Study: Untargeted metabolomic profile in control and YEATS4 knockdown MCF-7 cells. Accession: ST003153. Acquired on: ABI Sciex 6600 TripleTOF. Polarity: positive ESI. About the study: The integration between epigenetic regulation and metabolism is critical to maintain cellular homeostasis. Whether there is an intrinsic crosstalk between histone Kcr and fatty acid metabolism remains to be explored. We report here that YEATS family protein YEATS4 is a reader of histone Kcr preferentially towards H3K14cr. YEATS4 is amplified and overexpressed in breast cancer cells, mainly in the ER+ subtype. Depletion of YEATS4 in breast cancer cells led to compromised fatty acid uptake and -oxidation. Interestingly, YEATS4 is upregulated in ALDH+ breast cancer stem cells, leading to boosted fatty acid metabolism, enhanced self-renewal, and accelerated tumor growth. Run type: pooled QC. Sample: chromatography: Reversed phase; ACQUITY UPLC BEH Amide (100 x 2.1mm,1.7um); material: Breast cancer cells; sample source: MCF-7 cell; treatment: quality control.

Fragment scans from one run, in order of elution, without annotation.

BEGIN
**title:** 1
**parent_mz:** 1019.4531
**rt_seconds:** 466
136.083   9
184.077   14
186.085   9
367.156   9
537.250   5
542.160   5
542.274   5
546.265   5
546.771   5
550.523   5
653.352   9
695.331   9
822.799   9
853.040   9
900.125   9
900.471   9
929.157   9
1015.287   14
1015.439   100
1015.573   32
1015.721   14
1015.865   14
END

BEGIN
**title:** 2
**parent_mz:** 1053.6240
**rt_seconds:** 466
184.077   2
208.253   2
245.147   2
367.148   2
371.193   2
373.216   2
588.343   2
588.834   2
617.326   2
633.380   2
634.367   2
635.411   2
663.753   2
746.470   4
803.475   4
950.553   3
1015.448   3
1015.582   2
1019.492   2
1026.108   3
1026.355   2
1053.625   100
END

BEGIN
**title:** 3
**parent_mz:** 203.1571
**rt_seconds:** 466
46.066   10
70.068   100
71.062   34
72.083   6
88.090   14
116.073   15
158.135   12
162.953   6
END

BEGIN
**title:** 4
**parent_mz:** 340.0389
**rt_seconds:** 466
60.083   6
70.070   15
71.059   12
84.047   9
86.096   30
104.111   12
116.074   6
130.056   9
131.050   6
136.067   6
155.089   6
162.957   6
184.083   12
185.078   18
193.070   6
195.059   6
213.067   9
218.924   12
262.954   100
280.964   12
282.054   9
322.032   16
END

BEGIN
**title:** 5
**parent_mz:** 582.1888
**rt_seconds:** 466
48.010   13
86.099   13
177.039   13
179.052   13
184.077   27
231.057   20
235.034   13
250.114   13
255.822   20
258.066   13
262.957   13
280.971   13
309.083   20
340.073   20
355.082   64
361.071   13
399.153   20
436.119   20
453.152   27
483.958   13
565.148   33
582.183   100
END

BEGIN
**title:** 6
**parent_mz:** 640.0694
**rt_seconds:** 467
85.060   8
136.065   37
184.079   11
206.056   8
232.096   15
355.093   8
410.045   11
428.062   100
444.115   15
484.137   8
494.136   8
508.028   15
511.131   8
524.089   41
525.387   8
542.101   19
565.161   8
604.063   8
622.067   8
623.171   8
END

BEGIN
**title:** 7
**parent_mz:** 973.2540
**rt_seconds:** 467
70.069   11
86.096   11
184.079   22
186.081   11
215.841   11
325.121   16
348.073   11
367.159   16
369.168   11
424.218   11
472.941   11
514.629   11
550.243   11
611.390   11
666.185   16
875.253   11
892.438   11
895.442   11
927.124   11
938.218   11
956.237   100
973.240   48
END

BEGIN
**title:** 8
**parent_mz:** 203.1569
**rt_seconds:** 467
46.068   7
70.067   100
71.062   34
88.091   17
116.076   16
158.134   12
END

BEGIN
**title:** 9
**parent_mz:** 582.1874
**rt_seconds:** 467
70.066   100
71.063   15
88.087   15
116.077   15
118.925   8
137.971   8
139.859   8
158.135   22
184.074   15
209.071   15
211.027   15
288.079   15
298.107   15
308.114   15
355.083   63
409.104   15
436.114   22
453.144   30
484.120   22
492.130   15
565.175   15
582.194   87
END

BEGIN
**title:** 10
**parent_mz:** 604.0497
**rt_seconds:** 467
97.033   60
136.072   100
184.089   20
213.102   20
232.094   40
242.293   20
250.176   20
251.080   20
296.217   20
355.070   20
392.138   20
410.020   20
427.022   40
428.037   20
453.147   20
484.129   20
490.016   40
508.039   40
524.084   20
540.765   20
547.143   20
582.191   40
END

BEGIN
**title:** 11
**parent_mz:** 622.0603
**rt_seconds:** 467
58.077   9
136.066   35
150.916   9
177.038   18
184.081   9
199.078   9
231.044   9
232.097   18
235.037   18
355.088   91
409.110   35
410.060   18
428.048   18
484.132   75
490.010   18
507.760   18
508.026   100
538.150   35
595.189   18
604.068   18
613.193   70
622.068   18
END

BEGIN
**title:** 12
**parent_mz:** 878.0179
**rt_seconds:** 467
70.066   50
72.083   100
86.099   50
131.859   50
184.078   50
245.138   50
271.147   50
306.153   50
325.122   75
373.214   50
419.243   50
476.273   50
520.298   50
573.848   50
633.370   75
634.368   50
668.891   50
689.415   50
717.944   75
718.438   50
729.422   50
746.472   75
END

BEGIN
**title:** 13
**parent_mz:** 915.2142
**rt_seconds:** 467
308.101   35
583.083   5
712.119   100
915.212   7
END

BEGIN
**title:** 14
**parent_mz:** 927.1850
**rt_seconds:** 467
184.081   100
308.101   4
712.108   12
787.112   4
805.131   27
927.181   19
END

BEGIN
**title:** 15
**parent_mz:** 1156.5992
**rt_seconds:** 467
184.083   38
207.016   5
208.172   5
214.934   5
289.916   5
294.770   5
294.934   5
296.161   5
299.107   5
301.011   5
322.661   5
327.213   5
367.151   15
539.458   5
546.131   5
560.691   10
805.147   10
926.924   10
1034.143   10
1044.664   10
1146.238   10
1156.615   100
END

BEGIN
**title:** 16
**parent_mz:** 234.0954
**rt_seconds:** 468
56.052   6
80.054   5
84.051   7
111.044   5
123.060   100
END

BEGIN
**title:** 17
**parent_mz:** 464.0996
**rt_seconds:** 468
252.081   100
END

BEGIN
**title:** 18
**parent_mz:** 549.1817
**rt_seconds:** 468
50.977   5
89.071   5
90.076   5
92.950   5
105.895   5
129.105   5
130.090   5
147.068   5
155.091   5
162.031   5
179.050   5
184.080   11
192.054   11
200.107   27
215.055   11
234.075   11
242.085   50
252.087   100
276.075   11
308.096   16
453.126   11
464.096   11
END

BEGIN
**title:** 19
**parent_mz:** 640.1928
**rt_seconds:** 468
130.055   24
136.067   24
163.065   24
184.074   24
232.097   35
348.084   24
355.094   47
399.873   24
409.093   24
428.045   100
484.138   35
494.115   24
508.020   24
509.021   24
511.151   59
520.128   24
524.091   24
542.082   35
548.143   24
550.152   35
604.036   24
623.165   47
END

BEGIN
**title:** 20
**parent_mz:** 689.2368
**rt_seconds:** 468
63.884   6
66.045   6
70.068   12
72.084   6
120.088   6
124.985   6
184.076   17
234.148   6
284.050   6
326.677   6
419.707   6
422.802   6
428.063   17
436.445   6
441.740   6
448.260   6
477.104   6
478.456   6
524.084   12
613.176   12
640.197   17
689.242   100
END

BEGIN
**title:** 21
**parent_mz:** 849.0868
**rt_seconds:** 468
70.066   17
86.095   12
182.089   6
184.080   17
187.085   6
205.055   6
212.071   6
234.802   6
269.128   6
339.157   6
343.157   6
350.740   6
354.384   6
437.233   12
478.336   12
626.060   12
644.022   12
653.138   12
765.914   12
766.409   12
838.479   12
849.093   100
END

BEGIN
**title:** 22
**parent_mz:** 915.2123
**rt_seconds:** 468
308.096   20
712.119   100
849.085   10
END

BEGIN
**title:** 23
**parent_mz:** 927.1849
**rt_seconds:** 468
184.080   100
712.116   9
787.124   6
805.139   21
END

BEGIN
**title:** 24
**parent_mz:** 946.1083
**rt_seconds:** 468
70.067   17
86.100   11
184.081   17
343.177   6
348.082   33
428.054   11
524.091   11
542.099   62
609.322   11
613.182   11
613.304   11
768.542   11
805.139   11
818.947   11
835.430   11
848.111   11
872.438   11
873.464   11
878.518   11
895.734   11
927.143   11
946.101   100
END

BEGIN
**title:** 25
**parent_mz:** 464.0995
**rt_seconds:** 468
252.085   100
END

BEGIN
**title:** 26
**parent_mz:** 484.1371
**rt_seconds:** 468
130.053   8
131.049   5
145.063   7
177.038   24
179.059   5
184.083   5
199.076   9
209.006   12
211.029   20
231.053   34
235.026   18
252.082   100
355.093   52
409.104   9
421.098   5
464.086   7
484.144   5
END

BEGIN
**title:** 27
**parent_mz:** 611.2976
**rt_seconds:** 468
93.861   8
177.043   8
184.079   100
209.010   8
231.053   8
235.032   8
287.056   8
339.200   8
355.083   12
356.090   16
421.109   8
END

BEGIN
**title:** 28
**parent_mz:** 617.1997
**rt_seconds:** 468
98.901   13
179.040   13
184.077   20
211.010   13
213.014   13
214.026   13
231.048   20
233.057   13
237.023   13
257.085   13
356.084   20
357.085   67
358.097   82
359.085   100
412.097   20
413.104   34
470.124   27
486.140   20
487.129   34
488.132   98
542.157   56
599.155   48
END

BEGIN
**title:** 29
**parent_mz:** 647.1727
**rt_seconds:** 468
184.079   100
617.183   6
END

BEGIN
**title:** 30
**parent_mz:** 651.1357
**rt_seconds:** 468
79.899   1
101.076   1
111.851   1
115.134   1
169.105   1
184.077   7
201.900   1
213.132   2
233.254   1
312.070   2
344.042   5
346.042   2
378.023   4
393.048   2
522.091   19
576.116   2
588.351   2
588.702   2
615.101   2
633.118   6
634.123   2
651.138   100
END
